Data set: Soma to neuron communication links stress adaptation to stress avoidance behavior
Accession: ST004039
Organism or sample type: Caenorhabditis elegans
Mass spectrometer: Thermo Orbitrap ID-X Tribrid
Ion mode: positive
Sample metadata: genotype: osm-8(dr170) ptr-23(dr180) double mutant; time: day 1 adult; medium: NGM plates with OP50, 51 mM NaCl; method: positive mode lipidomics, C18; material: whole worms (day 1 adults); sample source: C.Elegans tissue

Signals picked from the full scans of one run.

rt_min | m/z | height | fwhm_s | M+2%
20.40 | 1443.3257 | 3.0e5 | 8 | -
20.40 | 1482.3473 | 2.5e5 | 6 | -
20.40 | 934.8411 | 2.5e5 | 11 | -
20.40 | 1111.9697 | 2.3e5 | 12 | -
20.40 | 416.2642 | 1.7e5 | 34 | -
20.40 | 894.8108 | 1.7e5 | 12 | -
20.40 | 486.3424 | 1.5e5 | 41 | -
20.40 | 1022.8503 | 1.5e5 | 8 | -
20.40 | 462.2697 | 1.5e5 | 24 | -
20.43 | 938.8164 | 1.6e6 | 8 | -
20.43 | 720.7213 | 1.6e6 | 6 | -
20.43 | 668.6552 | 1.5e6 | 5 | -
20.43 | 675.6646 | 1.4e6 | 6 | -
20.43 | 738.7332 | 1.2e6 | 5 | -
20.43 | 1097.9559 | 6.4e5 | 6 | -
20.43 | 718.7072 | 5.6e5 | 8 | -
20.43 | 797.6625 | 5.3e5 | 8 | -
20.43 | 1083.9396 | 4.9e5 | 6 | -
20.43 | 873.6940 | 3.4e5 | 8 | -
20.43 | 504.3529 | 2.6e5 | 78 | -
20.43 | 906.8107 | 2.5e5 | 12 | -
20.45 | 809.6626 | 1.2e6 | 6 | -
20.45 | 927.8194 | 8.6e5 | 17 | -
20.45 | 703.6599 | 8.2e5 | 6 | -
20.45 | 990.8482 | 8.0e5 | 12 | -
20.45 | 961.8018 | 6.5e5 | 11 | -
20.45 | 1005.8663 | 4.6e5 | 6 | -
20.45 | 1002.8479 | 2.5e5 | 11 | -
20.45 | 672.5251 | 2.3e5 | 28 | -
20.45 | 502.3373 | 2.0e5 | 134 | -
20.45 | 532.3477 | 1.7e5 | 33 | -
20.45 | 492.3530 | 1.5e5 | 29 | -
20.45 | 330.2274 | 1.5e5 | 18 | -
20.48 | 1085.9544 | 6.3e5 | 8 | -
20.48 | 746.7018 | 6.0e5 | 9 | -
20.48 | 462.3060 | 4.6e5 | 116 | -
20.48 | 765.5775 | 4.6e5 | 44 | -
20.48 | 644.4943 | 3.2e5 | 17 | -
20.48 | 1016.8632 | 2.8e5 | 8 | -
20.48 | 434.3110 | 2.5e5 | 76 | -
20.48 | 448.3267 | 2.1e5 | 57 | -
20.48 | 960.8579 | 1.7e5 | 15 | -
20.48 | 536.3428 | 1.6e5 | 64 | -
20.48 | 502.3163 | 1.5e5 | 15 | -
20.50 | 689.6800 | 1.7e6 | 5 | -
20.50 | 851.7888 | 1.5e6 | 8 | -
20.50 | 912.7936 | 1.2e6 | 8 | -
20.50 | 998.8494 | 1.2e6 | 8 | -
20.50 | 974.8174 | 6.4e5 | 8 | -
20.50 | 810.7440 | 4.9e5 | 5 | -
20.50 | 887.7089 | 4.8e5 | 8 | -
20.50 | 464.3732 | 4.4e5 | 88 | -
20.50 | 722.7027 | 4.3e5 | 6 | -
20.50 | 1099.9706 | 4.3e5 | 9 | -
20.50 | 986.8167 | 3.6e5 | 8 | -
20.50 | 825.7730 | 3.4e5 | 5 | -
20.50 | 460.3268 | 2.6e5 | 63 | -
20.50 | 862.7490 | 2.2e5 | 11 | -
20.50 | 667.6430 | 1.8e5 | 12 | -
20.50 | 861.6940 | 1.5e5 | 14 | -
20.50 | 439.3820 | 1.5e5 | 14 | -
20.53 | 682.6706 | 9.3e5 | 6 | -
20.53 | 732.7223 | 8.8e5 | 6 | -
20.53 | 752.7488 | 7.9e5 | 14 | -
20.53 | 665.6445 | 4.0e5 | 8 | -
20.53 | 899.7096 | 2.0e5 | 12 | -
20.55 | 964.8318 | 1.4e6 | 8 | -
20.55 | 823.6785 | 9.9e5 | 6 | -
20.55 | 900.7134 | 2.6e5 | 11 | -
20.58 | 849.6936 | 4.4e5 | 11 | -
20.58 | 764.7834 | 2.3e5 | 14 | -
20.58 | 464.3216 | 2.2e5 | 53 | -
20.58 | 767.7680 | 1.6e5 | 6 | -
20.60 | 838.7851 | 7.7e5 | 6 | -
20.60 | 770.7143 | 6.5e5 | 8 | -
20.60 | 274.2740 | 2.1e5 | 148 | -
20.60 | 478.3372 | 1.7e5 | 15 | -
20.60 | 601.4711 | 1.6e5 | 15 | -
20.63 | 811.6788 | 5.8e5 | 8 | -
20.63 | 863.7084 | 4.4e5 | 8 | -
20.63 | 666.6392 | 4.3e5 | 11 | -
20.63 | 913.7240 | 3.1e5 | 6 | -
20.63 | 875.7096 | 2.7e5 | 8 | -
20.63 | 520.3479 | 2.6e5 | 25 | -
20.63 | 420.2954 | 2.0e5 | 61 | -
20.66 | 734.7017 | 1.5e6 | 5 | -
20.66 | 963.8195 | 1.1e6 | 6 | -
20.66 | 749.7160 | 8.1e5 | 9 | -
20.66 | 1004.8642 | 5.3e5 | 11 | -
20.66 | 1018.8782 | 3.3e5 | 8 | -
20.66 | 400.2692 | 2.3e5 | 66 | -
20.66 | 261.1483 | 1.4e5 | 18 | -
20.68 | 1006.8787 | 1.4e6 | 17 | -
20.68 | 853.8040 | 7.7e5 | 6 | -
20.68 | 1019.8821 | 3.6e5 | 5 | -
20.68 | 746.5627 | 1.9e5 | 72 | -
20.71 | 824.7597 | 1.0e6 | 8 | -
20.71 | 680.6548 | 9.0e5 | 6 | -
20.71 | 825.6940 | 5.1e5 | 6 | -
20.71 | 889.7237 | 1.9e5 | 6 | -
20.71 | 492.3164 | 1.7e5 | 113 | -
20.73 | 748.7174 | 1.1e6 | 6 | -
20.73 | 763.7280 | 5.2e5 | 9 | -
20.73 | 452.3944 | 3.0e5 | 76 | -
20.73 | 494.4111 | 2.2e5 | 46 | -
20.73 | 480.3165 | 1.7e5 | 40 | -
20.73 | 522.3637 | 1.4e5 | 34 | -
20.76 | 804.8162 | 1.2e6 | 6 | -
20.76 | 837.6930 | 6.9e5 | 14 | -
20.76 | 766.7635 | 5.8e5 | 6 | -
20.76 | 767.7679 | 5.1e5 | 8 | -
20.76 | 383.3307 | 2.8e5 | 342 | -
20.78 | 994.8788 | 1.6e6 | 9 | -
20.78 | 838.7773 | 1.2e6 | 6 | -
20.81 | 851.7092 | 7.8e5 | 11 | -
20.81 | 394.3524 | 1.6e5 | 67 | -
20.83 | 1007.8825 | 6.6e5 | 18 | -
20.83 | 877.7249 | 4.8e5 | 5 | -
20.86 | 866.8176 | 1.6e6 | 8 | 22
20.86 | 964.8317 | 1.3e6 | 6 | -
20.86 | 1020.8949 | 5.8e5 | 8 | -
20.88 | 962.8159 | 1.1e6 | 8 | -
20.88 | 839.7098 | 9.4e5 | 6 | -
20.88 | 549.4876 | 2.7e5 | 6 | -
20.91 | 806.7959 | 1.5e6 | 6 | -
20.91 | 820.8114 | 1.1e6 | 5 | -
20.91 | 764.7494 | 6.9e5 | 8 | -
20.91 | 694.6700 | 5.6e5 | 8 | -
20.91 | 695.6734 | 4.4e5 | 8 | -
20.94 | 996.8945 | 1.5e6 | 9 | -
20.94 | 881.8358 | 1.2e6 | 9 | -
20.94 | 1008.8922 | 7.5e5 | 15 | -
20.94 | 853.7236 | 5.4e5 | 9 | -
20.96 | 860.7259 | 1.2e6 | 8 | -
20.96 | 778.7643 | 6.1e5 | 8 | -
20.99 | 861.8279 | 7.5e5 | 8 | -
20.99 | 865.7247 | 6.8e5 | 12 | -
20.99 | 575.5030 | 3.4e5 | 9 | -
20.99 | 576.5063 | 2.4e5 | 8 | -
21.01 | 628.4992 | 3.6e5 | 320 | -
21.01 | 659.5134 | 2.0e5 | 91 | -
21.04 | 879.7400 | 6.9e5 | 6 | -
21.04 | 924.8233 | 5.8e5 | 6 | -
21.06 | 527.4346 | 2.6e5 | 95 | -
21.06 | 589.5191 | 1.6e5 | 6 | -
21.09 | 895.8512 | 1.0e6 | 9 | -
21.09 | 888.7439 | 8.3e5 | 15 | -
21.11 | 1010.9100 | 7.7e5 | 9 | -
21.11 | 909.8644 | 7.3e5 | 21 | -
21.11 | 968.8632 | 6.5e5 | 8 | -
21.11 | 867.7400 | 5.2e5 | 5 | -
21.11 | 1024.9254 | 5.1e5 | 6 | -
21.11 | 1022.9064 | 2.7e5 | 21 | -
21.11 | 315.2311 | 1.5e5 | 40 | -
21.14 | 952.8304 | 1.2e6 | 26 | -
21.14 | 881.7554 | 5.8e5 | 9 | -
21.14 | 601.4715 | 1.6e5 | 130 | -
21.17 | 908.8049 | 1.7e5 | 9 | -
21.17 | 267.1591 | 1.5e5 | 17 | -
21.19 | 736.7175 | 1.6e6 | 6 | -
21.19 | 952.8565 | 7.7e5 | 8 | -
21.19 | 806.7953 | 4.7e5 | 5 | -
21.22 | 907.7713 | 5.2e5 | 6 | -
21.22 | 870.7892 | 1.7e5 | 6 | -
21.24 | 1012.9262 | 1.4e6 | 9 | -
21.24 | 896.8057 | 2.4e5 | 12 | -
21.24 | 869.7529 | 1.7e5 | 12 | -
21.24 | 680.4799 | 1.5e5 | 311 | -
21.27 | 884.8052 | 2.5e5 | 9 | -
21.27 | 858.7902 | 2.0e5 | 11 | -
21.27 | 911.8246 | 1.8e5 | 8 | -
21.29 | 923.8828 | 9.7e5 | 9 | -
21.29 | 966.8472 | 7.6e5 | 8 | -
21.29 | 895.7714 | 6.5e5 | 9 | 23
21.29 | 1026.9415 | 4.9e5 | 14 | -
21.29 | 615.4870 | 2.5e5 | 107 | -
21.32 | 968.8638 | 7.6e5 | 12 | -
21.32 | 937.8952 | 7.2e5 | 17 | -
21.32 | 482.4050 | 7.1e5 | 366 | -
21.32 | 980.8618 | 7.0e5 | 6 | -
21.32 | 438.3788 | 4.4e5 | 188 | -
21.32 | 702.5358 | 2.7e5 | 352 | -
21.32 | 329.2468 | 1.8e5 | 31 | -
21.32 | 922.8220 | 1.7e5 | 12 | -
21.34 | 872.8066 | 1.4e6 | 8 | -
21.34 | 570.4574 | 6.4e5 | 403 | -
21.34 | 921.7871 | 3.7e5 | 9 | -
21.34 | 846.7903 | 3.3e5 | 9 | -
21.34 | 584.4730 | 3.3e5 | 303 | -
21.34 | 909.7863 | 2.6e5 | 15 | -
21.34 | 883.7728 | 1.8e5 | 6 | -
21.37 | 886.8222 | 1.1e6 | 11 | -
21.37 | 898.8221 | 7.5e5 | 8 | -
21.37 | 980.8865 | 4.1e5 | 6 | -
21.37 | 600.4679 | 3.7e5 | 409 | -
21.37 | 496.4206 | 3.6e5 | 309 | -
21.40 | 848.8062 | 8.2e5 | 8 | -
21.40 | 982.8791 | 5.4e5 | 20 | -
21.40 | 468.3893 | 4.1e5 | 320 | -
21.40 | 658.5098 | 3.7e5 | 322 | -
